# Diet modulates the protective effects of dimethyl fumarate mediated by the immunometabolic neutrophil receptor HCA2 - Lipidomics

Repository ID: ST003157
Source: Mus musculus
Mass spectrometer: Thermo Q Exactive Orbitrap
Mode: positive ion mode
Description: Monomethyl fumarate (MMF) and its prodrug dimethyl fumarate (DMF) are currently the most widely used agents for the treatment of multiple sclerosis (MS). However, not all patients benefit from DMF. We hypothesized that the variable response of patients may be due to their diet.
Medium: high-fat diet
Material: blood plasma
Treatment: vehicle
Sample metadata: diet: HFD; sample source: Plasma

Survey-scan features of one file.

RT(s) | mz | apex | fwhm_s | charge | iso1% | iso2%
870 | 889.638 | 1.1e6 | 16 | 1 | 44 | -
870 | 622.612 | 6.0e5 | 12 | - | - | -
870 | 957.626 | 4.1e5 | 16 | 1 | 44 | -
870 | 1025.614 | 3.0e5 | 16 | 1 | 64 | -
870 | 1161.587 | 2.0e5 | 17 | - | - | -
874 | 577.518 | 8.5e6 | 14 | 1 | 37 | 9
874 | 986.720 | 7.6e6 | 15 | 1 | 65 | 24
874 | 612.556 | 5.4e6 | 12 | 1 | 38 | 9
874 | 802.676 | 2.9e6 | 15 | 1 | 42 | -
874 | 730.574 | 2.5e6 | 14 | 1 | 47 | -
874 | 640.623 | 2.1e6 | 12 | 1 | 44 | 13
874 | 1147.981 | 2.0e6 | 12 | 1 | 79 | 30
874 | 662.571 | 1.2e6 | 17 | 1 | 44 | -
874 | 1008.702 | 8.1e5 | 12 | 1 | 65 | -
874 | 313.273 | 6.1e5 | 12 | - | - | -
874 | 793.634 | 6.0e5 | 19 | - | - | -
874 | 752.639 | 5.9e5 | 15 | 1 | 48 | -
874 | 752.557 | 5.9e5 | 14 | 1 | 45 | -
874 | 627.534 | 5.4e5 | 14 | - | - | -
874 | 770.649 | 5.3e5 | 16 | 1 | 54 | -
874 | 685.498 | 5.1e5 | 11 | 1 | 52 | -
874 | 1030.684 | 4.9e5 | 12 | - | - | -
874 | 693.542 | 3.9e5 | 14 | - | - | -
874 | 1004.767 | 3.8e5 | 25 | 1 | 64 | -
874 | 774.540 | 3.5e5 | 14 | - | - | -
874 | 589.555 | 2.5e5 | 11 | - | - | -
874 | 590.587 | 2.2e5 | 12 | - | - | -
874 | 1093.600 | 2.2e5 | 16 | 1 | 45 | -
877 | 806.605 | 6.4e6 | 14 | 1 | 49 | -
877 | 667.527 | 3.3e6 | 14 | 1 | 43 | 12
877 | 1212.034 | 1.6e6 | 11 | 1 | 76 | 33
877 | 828.587 | 1.2e6 | 14 | 1 | 54 | -
877 | 617.584 | 8.7e5 | 17 | 1 | 48 | -
877 | 665.586 | 7.7e5 | 17 | 1 | 49 | -
877 | 633.485 | 6.5e5 | 11 | 1 | 41 | -
877 | 838.591 | 4.0e5 | 17 | 1 | 40 | -
877 | 816.608 | 3.8e5 | 14 | - | - | -
877 | 918.557 | 3.1e5 | 11 | - | - | -
877 | 994.719 | 2.7e5 | 24 | 1 | 50 | -
880 | 638.572 | 1.0e7 | 13 | 1 | 45 | 11
880 | 1238.050 | 3.8e6 | 11 | 1 | 85 | 38
880 | 659.500 | 2.4e6 | 13 | 1 | 45 | -
880 | 719.558 | 1.9e6 | 11 | 1 | 50 | -
880 | 339.289 | 1.8e6 | 17 | 1 | 23 | -
880 | 1173.998 | 1.1e6 | 11 | 1 | 84 | -
880 | 711.514 | 6.1e5 | 11 | 1 | 46 | -
880 | 621.545 | 5.5e5 | 11 | 1 | 45 | -
880 | 714.603 | 5.0e5 | 14 | - | - | -
880 | 854.661 | 4.5e5 | 19 | - | - | -
880 | 972.733 | 4.0e5 | 11 | - | - | -
880 | 697.576 | 3.5e5 | 11 | - | - | -
880 | 986.547 | 2.4e5 | 11 | - | - | -
880 | 779.503 | 2.1e5 | 11 | - | - | -
881 | 774.636 | 8.8e6 | 29 | 1 | 50 | 13
881 | 850.667 | 8.6e6 | 22 | 1 | 54 | -
881 | 1264.065 | 6.1e6 | 10 | 1 | 90 | -
881 | 794.641 | 1.2e6 | 42 | - | - | -
881 | 703.547 | 2.7e5 | 22 | - | - | -
885 | 802.572 | 2.4e6 | 13 | 1 | 50 | -
885 | 796.618 | 1.9e6 | 18 | 1 | 53 | -
885 | 872.649 | 1.7e6 | 16 | 1 | 54 | -
885 | 824.555 | 1.1e6 | 10 | 1 | 51 | -
885 | 770.603 | 6.8e5 | 36 | - | - | -
885 | 892.540 | 6.6e5 | 10 | - | - | -
887 | 846.632 | 7.5e6 | 18 | 1 | 54 | -
887 | 1456.202 | 5.1e6 | 8 | 1 | 106 | 52
887 | 828.643 | 2.9e6 | 15 | 1 | 54 | 17
887 | 971.640 | 2.7e6 | 21 | 1 | 51 | 16
887 | 798.637 | 2.3e6 | 17 | - | - | -
887 | 1593.266 | 2.1e6 | 12 | 1 | 93 | 49
887 | 1039.627 | 1.8e6 | 21 | 1 | 49 | 14
887 | 1615.246 | 1.2e6 | 12 | 1 | 104 | -
887 | 917.668 | 1.1e6 | 21 | 1 | 52 | -
887 | 893.623 | 9.3e5 | 18 | - | - | -
887 | 920.643 | 8.8e5 | 18 | - | - | -
887 | 1107.616 | 8.7e5 | 21 | 1 | 53 | -
887 | 904.153 | 7.2e5 | 12 | - | - | -
887 | 850.629 | 6.5e5 | 15 | - | - | -
887 | 706.573 | 5.9e5 | 11 | - | - | -
887 | 914.620 | 5.0e5 | 18 | 1 | 60 | -
887 | 1028.768 | 4.8e5 | 45 | - | - | -
887 | 1175.603 | 4.6e5 | 18 | - | - | -
887 | 820.618 | 4.3e5 | 20 | - | - | -
887 | 1053.641 | 4.0e5 | 15 | - | - | -
887 | 897.634 | 3.8e5 | 18 | - | - | -
887 | 718.609 | 3.8e5 | 25 | - | - | -
887 | 888.644 | 3.6e5 | 9 | - | - | -
887 | 961.610 | 3.4e5 | 15 | - | - | -
887 | 383.330 | 1.8e5 | 48 | - | - | -
890 | 1626.360 | 7.8e6 | 12 | 1 | 104 | 52
890 | 1242.003 | 4.2e6 | 12 | 2 | 130 | -
890 | 851.636 | 2.9e6 | 15 | 1 | 57 | 24
890 | 1798.379 | 2.4e6 | 9 | 1 | 48 | -
890 | 1716.328 | 2.0e6 | 12 | 1 | 104 | 66
890 | 1275.998 | 1.9e6 | 12 | 2 | 155 | -
890 | 836.165 | 1.9e6 | 15 | - | - | -
890 | 1659.308 | 1.6e6 | 12 | 1 | 121 | 74
890 | 776.591 | 1.4e6 | 15 | 1 | 41 | -
890 | 1309.989 | 9.5e5 | 12 | 2 | 123 | -
890 | 1637.325 | 9.5e5 | 15 | 1 | 100 | -
890 | 1344.483 | 7.2e5 | 12 | - | - | -
890 | 1247.990 | 7.0e5 | 12 | 2 | 89 | -
890 | 1634.323 | 5.8e5 | 15 | 1 | 125 | 92
890 | 1621.274 | 5.5e5 | 21 | - | - | -
890 | 815.769 | 5.3e5 | 12 | - | - | -
890 | 1644.287 | 5.2e5 | 15 | - | - | -
890 | 832.618 | 4.6e5 | 15 | - | - | -
890 | 938.147 | 4.1e5 | 12 | - | - | -
890 | 766.607 | 3.2e5 | 24 | - | - | -
893 | 876.682 | 8.9e6 | 18 | 1 | 54 | 19
893 | 962.719 | 8.6e6 | 13 | 1 | 64 | 21
893 | 1776.399 | 2.5e6 | 13 | 1 | 64 | -
893 | 744.625 | 1.7e6 | 24 | 1 | 44 | -
893 | 898.666 | 1.4e6 | 21 | 1 | 55 | -
893 | 1182.273 | 1.3e6 | 13 | 2 | 129 | -
893 | 1577.621 | 1.2e6 | 13 | 2 | 200 | -
893 | 984.700 | 1.1e6 | 13 | 1 | 55 | -
893 | 813.581 | 1.1e6 | 18 | - | - | -
893 | 795.674 | 8.7e5 | 15 | - | - | -
893 | 1588.609 | 7.0e5 | 13 | 2 | 229 | -
893 | 776.438 | 6.4e5 | 15 | - | - | -
893 | 872.731 | 6.0e5 | 15 | 1 | 51 | -
893 | 1281.839 | 4.5e5 | 22 | - | - | -
893 | 1216.770 | 4.4e5 | 13 | - | - | -
893 | 1305.974 | 3.4e5 | 27 | - | - | -
893 | 804.550 | 3.2e5 | 39 | 1 | 63 | -
893 | 756.553 | 3.1e5 | 31 | - | - | -
893 | 1151.824 | 2.6e5 | 15 | - | - | -
893 | 795.609 | 2.0e5 | 22 | - | - | -
893 | 963.617 | 1.8e5 | 33 | - | - | -
896 | 773.274 | 1.1e7 | 13 | 1 | 74 | 36
896 | 585.429 | 8.0e6 | 16 | 1 | 50 | -
896 | 639.437 | 7.8e6 | 13 | 1 | 43 | -
896 | 431.388 | 7.0e6 | 16 | 1 | 32 | -
896 | 732.589 | 3.4e6 | 15 | 1 | 47 | -
896 | 429.372 | 3.2e6 | 16 | 1 | 43 | -
896 | 808.621 | 1.8e6 | 19 | - | - | -
896 | 591.570 | 1.5e6 | 13 | 1 | 36 | -
896 | 1482.217 | 1.1e6 | 13 | 1 | 93 | 47
896 | 1528.879 | 1.1e6 | 13 | 1 | 97 | 39
896 | 775.935 | 1.0e6 | 15 | 3 | 157 | -
896 | 667.602 | 8.9e5 | 16 | - | - | -
896 | 1468.918 | 7.2e5 | 13 | - | - | -
896 | 754.570 | 6.4e5 | 13 | - | - | -
896 | 1285.992 | 5.1e5 | 15 | - | - | -
896 | 970.724 | 4.6e5 | 23 | - | - | -
896 | 1545.261 | 4.3e5 | 21 | - | - | -
896 | 1596.871 | 4.0e5 | 15 | - | - | -
896 | 830.599 | 3.3e5 | 13 | - | - | -
900 | 669.542 | 2.3e6 | 13 | 1 | 44 | 15
900 | 994.724 | 1.6e6 | 12 | 1 | 62 | -
900 | 1625.286 | 1.2e6 | 19 | - | - | -
900 | 664.586 | 8.4e5 | 13 | - | - | -
900 | 629.550 | 7.6e5 | 16 | 1 | 45 | -
900 | 890.662 | 5.6e5 | 12 | - | - | -
903 | 838.628 | 4.6e6 | 25 | 1 | 50 | -
903 | 643.527 | 4.1e6 | 16 | 1 | 41 | -
903 | 1622.329 | 3.5e6 | 16 | 1 | 105 | -
903 | 880.601 | 2.0e6 | 19 | 1 | 61 | -
903 | 638.572 | 2.0e6 | 16 | - | - | -
903 | 894.628 | 8.1e5 | 22 | 1 | 56 | -
903 | 616.563 | 7.5e5 | 18 | - | - | -
903 | 828.677 | 6.7e5 | 16 | - | - | -
903 | 1250.484 | 6.4e5 | 12 | - | - | -
903 | 823.157 | 5.9e5 | 9 | - | - | -
903 | 1690.313 | 5.0e5 | 9 | 1 | 70 | -
903 | 864.644 | 4.9e5 | 30 | 1 | 58 | -
903 | 1603.315 | 4.6e5 | 16 | 1 | 94 | -
903 | 1230.000 | 4.3e5 | 19 | - | - | -
903 | 576.570 | 4.2e5 | 15 | - | - | -
903 | 771.643 | 3.4e5 | 16 | - | - | -
903 | 594.581 | 3.2e5 | 15 | - | - | -
903 | 897.589 | 3.1e5 | 12 | - | - | -
903 | 829.590 | 2.5e5 | 18 | - | - | -
903 | 948.589 | 2.5e5 | 21 | - | - | -
906 | 877.638 | 9.8e6 | 15 | 1 | 49 | 12
906 | 1596.312 | 6.6e6 | 12 | 1 | 91 | 54
906 | 756.590 | 4.2e6 | 12 | 1 | 44 | -
906 | 1430.187 | 2.4e6 | 12 | 1 | 88 | 43
906 | 945.626 | 2.3e6 | 18 | 1 | 44 | 15
906 | 1575.332 | 1.9e6 | 9 | - | - | -
906 | 1599.272 | 1.6e6 | 12 | 1 | 95 | -
906 | 825.622 | 1.4e6 | 15 | 1 | 59 | 25
906 | 1569.268 | 1.4e6 | 19 | 1 | 102 | -
906 | 819.694 | 1.3e6 | 15 | 1 | 44 | 16
906 | 750.576 | 1.3e6 | 12 | 1 | 38 | -
906 | 1013.613 | 1.3e6 | 21 | 1 | 58 | -
906 | 1216.492 | 1.2e6 | 12 | - | - | -
906 | 1610.301 | 7.6e5 | 22 | - | - | -
906 | 906.616 | 7.4e5 | 26 | 1 | 70 | -
906 | 1237.477 | 7.2e5 | 12 | - | - | -
906 | 1627.286 | 7.1e5 | 12 | - | - | -
906 | 1578.296 | 7.0e5 | 12 | - | - | -
906 | 769.657 | 6.5e5 | 15 | - | - | -
906 | 778.574 | 5.9e5 | 12 | - | - | -
906 | 959.640 | 5.1e5 | 15 | - | - | -
906 | 1609.295 | 4.4e5 | 28 | - | - | -
906 | 1618.275 | 4.0e5 | 15 | - | - | -
906 | 935.593 | 3.5e5 | 18 | - | - | -
906 | 1270.979 | 3.3e5 | 22 | 2 | 128 | -
906 | 800.553 | 2.9e5 | 12 | - | - | -
906 | 1003.584 | 2.5e5 | 18 | - | - | -
906 | 797.663 | 1.9e5 | 21 | - | - | -
909 | 822.633 | 4.0e6 | 18 | 1 | 58 | -
909 | 641.587 | 3.8e6 | 12 | 1 | 47 | 11
909 | 804.586 | 2.6e6 | 12 | 1 | 56 | -
909 | 826.568 | 1.4e6 | 15 | 1 | 52 | -
909 | 839.699 | 1.2e6 | 18 | 1 | 61 | 12
909 | 1081.600 | 8.7e5 | 21 | - | - | -
909 | 810.153 | 8.2e5 | 12 | - | - | -
909 | 1591.251 | 8.0e5 | 12 | 1 | 146 | -
909 | 1613.230 | 7.5e5 | 12 | - | - | -
909 | 867.609 | 6.7e5 | 18 | 1 | 58 | 54
909 | 894.559 | 6.1e5 | 15 | 1 | 44 | -
909 | 861.686 | 5.1e5 | 12 | - | - | -
909 | 1149.590 | 4.7e5 | 18 | - | - | -
909 | 854.664 | 3.9e5 | 18 | - | - | -
909 | 601.515 | 3.2e5 | 9 | - | - | -
909 | 870.635 | 2.9e5 | 15 | - | - | -
909 | 963.548 | 2.7e5 | 12 | - | - | -
909 | 837.620 | 2.6e5 | 42 | - | - | -
909 | 962.615 | 2.5e5 | 36 | - | - | -
912 | 1619.328 | 4.2e6 | 9 | 1 | 102 | 60
912 | 668.596 | 3.8e6 | 12 | 1 | 48 | 10
912 | 852.683 | 1.6e6 | 39 | 1 | 43 | -
912 | 628.603 | 1.6e6 | 12 | 1 | 52 | -
912 | 1643.344 | 1.1e6 | 9 | 1 | 55 | 75
912 | 646.613 | 8.8e5 | 12 | 1 | 43 | -
912 | 832.581 | 6.4e5 | 41 | 1 | 40 | -
912 | 914.662 | 5.7e5 | 12 | 1 | 56 | -
912 | 1012.737 | 5.7e5 | 12 | - | - | -
912 | 890.621 | 4.9e5 | 19 | - | - | -
912 | 1633.302 | 4.8e5 | 15 | - | - | -
912 | 875.672 | 3.2e5 | 28 | - | - | -
912 | 1687.319 | 3.0e5 | 9 | - | - | -
915 | 792.672 | 8.7e6 | 12 | 1 | 62 | 14
915 | 630.619 | 4.7e6 | 12 | 1 | 47 | 10
915 | 892.681 | 2.3e6 | 16 | 1 | 54 | 20
915 | 812.692 | 1.1e6 | 12 | - | - | -
915 | 612.608 | 8.0e5 | 12 | 1 | 39 | -
915 | 988.735 | 2.0e5 | 10 | 1 | 62 | -
915 | 1036.626 | 2.0e5 | 10 | - | - | -
915 | 774.602 | 1.9e5 | 21 | 1 | 49 | -
918 | 1195.842 | 6.4e5 | 12 | 1 | 69 | 34
918 | 1217.824 | 6.3e5 | 12 | 1 | 88 | -
918 | 685.538 | 4.9e5 | 12 | 1 | 52 | -
918 | 680.584 | 3.0e5 | 12 | - | - | -
922 | 996.743 | 1.5e6 | 14 | 1 | 62 | 20
922 | 1018.725 | 2.6e5 | 12 | 1 | 62 | -
922 | 920.711 | 2.5e5 | 9 | - | - | -
924 | 529.462 | 3.7e6 | 15 | 1 | 40 | 8
924 | 671.523 | 2.8e6 | 9 | 1 | 44 | 11
924 | 617.587 | 2.0e6 | 12 | 1 | 47 | 12
924 | 806.610 | 1.9e6 | 12 | 1 | 50 | -
924 | 666.568 | 1.8e6 | 12 | 1 | 46 | 9
924 | 780.589 | 1.6e6 | 12 | 1 | 45 | -
924 | 569.454 | 1.1e6 | 12 | 1 | 42 | -
924 | 802.571 | 1.0e6 | 12 | 1 | 43 | -
924 | 545.457 | 7.2e5 | 12 | 1 | 52 | -
924 | 473.399 | 5.6e5 | 9 | 1 | 33 | -
924 | 870.558 | 4.4e5 | 12 | 1 | 50 | -
924 | 555.582 | 3.9e5 | 9 | 1 | 42 | -
924 | 938.546 | 3.6e5 | 12 | 1 | 55 | -
924 | 850.571 | 2.9e5 | 14 | 1 | 40 | -
924 | 687.496 | 2.1e5 | 9 | - | - | -
924 | 1146.585 | 2.0e5 | 11 | 1 | 54 | -
924 | 1486.933 | 2.0e5 | 16 | - | - | -
927 | 784.667 | 1.0e7 | 11 | 1 | 50 | 14
927 | 758.607 | 6.3e6 | 12 | 1 | 48 | 11
927 | 604.603 | 5.4e6 | 11 | 1 | 46 | 10
927 | 970.727 | 4.8e6 | 13 | 1 | 64 | 21
927 | 642.580 | 1.9e6 | 11 | 1 | 43 | -
927 | 1590.309 | 1.4e6 | 11 | 1 | 108 | 56
927 | 586.592 | 9.5e5 | 11 | 1 | 52 | -
927 | 992.709 | 9.1e5 | 13 | 1 | 54 | 19
927 | 602.588 | 7.1e5 | 11 | 1 | 40 | -
927 | 874.632 | 6.6e5 | 12 | 1 | 58 | -
927 | 620.598 | 3.8e5 | 11 | - | - | -
927 | 1010.612 | 3.7e5 | 12 | 1 | 51 | -
927 | 1014.691 | 3.0e5 | 11 | 1 | 56 | -
927 | 622.614 | 2.5e5 | 13 | 1 | 52 | -
927 | 1078.599 | 2.3e5 | 16 | 1 | 56 | -
927 | 891.624 | 2.2e5 | 18 | - | - | -
927 | 807.573 | 2.1e5 | 29 | - | - | -
927 | 942.623 | 2.0e5 | 11 | 1 | 43 | -
927 | 864.607 | 1.8e5 | 12 | - | - | -
927 | 1024.627 | 1.8e5 | 11 | 1 | 51 | -
930 | 866.664 | 7.4e6 | 16 | 1 | 56 | -
930 | 850.668 | 3.3e6 | 17 | 1 | 54 | -
930 | 888.646 | 1.3e6 | 14 | 1 | 61 | -
930 | 1619.328 | 1.2e6 | 13 | 1 | 111 | 68
930 | 654.640 | 6.6e5 | 11 | 1 | 46 | -
930 | 872.651 | 6.2e5 | 15 | 1 | 55 | -
930 | 669.620 | 5.1e5 | 12 | 1 | 49 | -
930 | 695.559 | 3.9e5 | 14 | 1 | 47 | -
930 | 956.634 | 2.6e5 | 18 | 1 | 86 | -
930 | 820.622 | 2.3e5 | 14 | 1 | 37 | -
930 | 885.670 | 2.1e5 | 14 | 1 | 85 | -
930 | 776.593 | 2.0e5 | 13 | - | - | -
933 | 903.655 | 3.2e6 | 17 | 1 | 54 | 22
933 | 906.260 | 1.9e6 | 11 | 1 | 89 | 81
933 | 971.644 | 1.1e6 | 17 | 1 | 60 | 19
933 | 1039.631 | 8.7e5 | 17 | 1 | 55 | 26
933 | 1107.619 | 6.0e5 | 17 | 1 | 56 | -
933 | 864.685 | 5.1e5 | 19 | 1 | 58 | -
933 | 902.701 | 4.6e5 | 21 | 1 | 67 | -
933 | 933.717 | 3.8e5 | 24 | 1 | 66 | -
933 | 813.765 | 3.5e5 | 20 | 1 | 51 | -
933 | 920.644 | 3.4e5 | 17 | 1 | 62 | -
933 | 813.608 | 3.2e5 | 13 | 1 | 44 | -
933 | 893.626 | 3.2e5 | 17 | - | - | -
933 | 961.613 | 2.1e5 | 15 | - | - | -
933 | 1121.635 | 2.1e5 | 24 | 1 | 66 | -
933 | 631.528 | 2.0e5 | 13 | - | - | -
933 | 1053.647 | 1.9e5 | 25 | 1 | 73 | -
935 | 1175.606 | 3.4e5 | 17 | 1 | 62 | 36
935 | 985.659 | 2.3e5 | 19 | 1 | 59 | -
935 | 828.672 | 2.0e5 | 10 | - | - | -
936 | 758.642 | 3.2e5 | 38 | 1 | 61 | -
938 | 1079.900 | 6.9e5 | 8 | 1 | 73 | 33
938 | 750.409 | 2.9e5 | 15 | - | - | -
938 | 551.444 | 2.5e5 | 8 | - | - | -
938 | 721.574 | 2.4e5 | 8 | 1 | 58 | -
938 | 731.580 | 2.3e5 | 18 | - | - | -
940 | 1498.938 | 5.1e5 | 11 | 1 | 73 | 39
940 | 685.437 | 3.1e5 | 31 | 1 | 43 | -
940 | 1520.919 | 3.1e5 | 9 | 1 | 69 | 34
940 | 794.608 | 2.6e5 | 13 | 1 | 39 | -
940 | 1515.966 | 1.9e5 | 11 | 1 | 88 | -
942 | 618.581 | 2.1e5 | 11 | - | - | -
943 | 688.623 | 1.5e6 | 14 | 1 | 46 | 9
943 | 666.641 | 1.0e6 | 12 | 1 | 48 | 17
943 | 830.605 | 3.6e5 | 20 | 1 | 57 | -
943 | 667.605 | 3.1e5 | 14 | 1 | 47 | -
943 | 852.588 | 2.7e5 | 20 | 1 | 49 | -
943 | 917.673 | 2.7e5 | 31 | 1 | 47 | -
946 | 827.703 | 2.8e6 | 18 | 1 | 57 | 16
946 | 972.744 | 2.1e6 | 12 | 1 | 61 | 23
946 | 864.647 | 1.9e6 | 20 | 1 | 57 | -
946 | 808.623 | 1.7e6 | 20 | 1 | 46 | -
946 | 593.599 | 1.3e6 | 12 | 1 | 44 | 10
946 | 946.729 | 1.1e6 | 12 | 1 | 60 | 22
946 | 811.667 | 7.5e5 | 15 | 1 | 52 | -
946 | 615.581 | 6.9e5 | 12 | 1 | 40 | -
946 | 932.635 | 6.8e5 | 18 | 1 | 50 | 14
946 | 849.685 | 5.9e5 | 23 | - | - | -
946 | 994.726 | 3.2e5 | 12 | 1 | 64 | -
946 | 1000.623 | 2.0e5 | 15 | 1 | 60 | -
946 | 968.712 | 1.9e5 | 10 | 1 | 53 | -
946 | 879.656 | 1.9e5 | 15 | 1 | 45 | -
947 | 789.686 | 3.3e6 | 15 | 1 | 49 | 12
947 | 832.666 | 2.0e6 | 10 | 1 | 50 | 23
947 | 656.597 | 8.6e5 | 12 | 1 | 43 | 11
947 | 784.624 | 7.3e5 | 13 | 1 | 52 | -
947 | 992.764 | 5.1e5 | 10 | 1 | 56 | -
947 | 792.672 | 5.0e5 | 12 | 1 | 55 | 14
947 | 752.621 | 4.5e5 | 10 | - | - | -
947 | 1014.747 | 4.0e5 | 12 | 1 | 62 | 22
947 | 810.687 | 3.6e5 | 10 | - | - | -
947 | 630.620 | 2.9e5 | 12 | 1 | 50 | -
947 | 648.630 | 1.8e5 | 23 | 1 | 54 | -
949 | 840.682 | 3.5e5 | 22 | - | - | -
949 | 616.605 | 2.9e5 | 12 | 1 | 54 | -
949 | 593.455 | 2.0e5 | 12 | 1 | 50 | -
949 | 634.615 | 2.0e5 | 12 | 1 | 42 | -
953 | 935.732 | 5.0e5 | 24 | 1 | 65 | -
953 | 705.502 | 3.4e5 | 29 | 1 | 56 | -
953 | 619.603 | 3.2e5 | 13 | 1 | 43 | -
953 | 727.484 | 2.2e5 | 25 | 1 | 46 | -
953 | 711.555 | 2.1e5 | 11 | - | - | -
955 | 662.607 | 6.5e6 | 11 | 1 | 45 | 11
955 | 640.625 | 5.4e6 | 11 | 1 | 44 | 10
955 | 622.614 | 8.9e5 | 14 | 1 | 49 | -
955 | 746.606 | 5.3e5 | 20 | 1 | 42 | -
955 | 879.704 | 3.6e5 | 23 | 1 | 25 | -
955 | 737.571 | 3.1e5 | 14 | 1 | 57 | -
955 | 431.389 | 2.5e5 | 19 | 1 | 28 | -
955 | 732.616 | 2.3e5 | 12 | 1 | 41 | -
955 | 678.581 | 2.3e5 | 9 | - | - | -
955 | 894.698 | 1.9e5 | 27 | - | - | -
957 | 833.710 | 3.5e6 | 13 | 1 | 53 | 14
957 | 868.683 | 1.9e6 | 13 | 1 | 43 | 18
957 | 846.706 | 9.3e5 | 12 | 1 | 53 | -
957 | 804.649 | 8.0e5 | 15 | 1 | 65 | -
957 | 889.690 | 7.0e5 | 12 | 1 | 68 | -
957 | 1463.285 | 6.5e5 | 10 | 1 | 95 | -
957 | 903.704 | 3.0e5 | 15 | - | - | -
957 | 923.680 | 2.5e5 | 13 | 1 | 87 | 31
960 | 855.693 | 1.0e6 | 13 | 1 | 51 | -
960 | 684.651 | 9.8e5 | 12 | 1 | 51 | -
960 | 630.580 | 9.4e5 | 13 | 1 | 46 | -
960 | 996.742 | 7.8e5 | 10 | 1 | 63 | -
960 | 905.669 | 5.3e5 | 16 | 1 | 38 | -
960 | 881.626 | 5.1e5 | 16 | 1 | 57 | 42
960 | 1624.344 | 4.5e5 | 9 | 1 | 105 | 65
960 | 839.639 | 4.5e5 | 13 | 1 | 53 | 24
960 | 874.667 | 4.4e5 | 18 | 1 | 59 | -
960 | 590.587 | 3.8e5 | 13 | 1 | 53 | -
960 | 808.663 | 3.5e5 | 13 | - | - | -
960 | 1041.646 | 3.4e5 | 16 | 1 | 60 | -
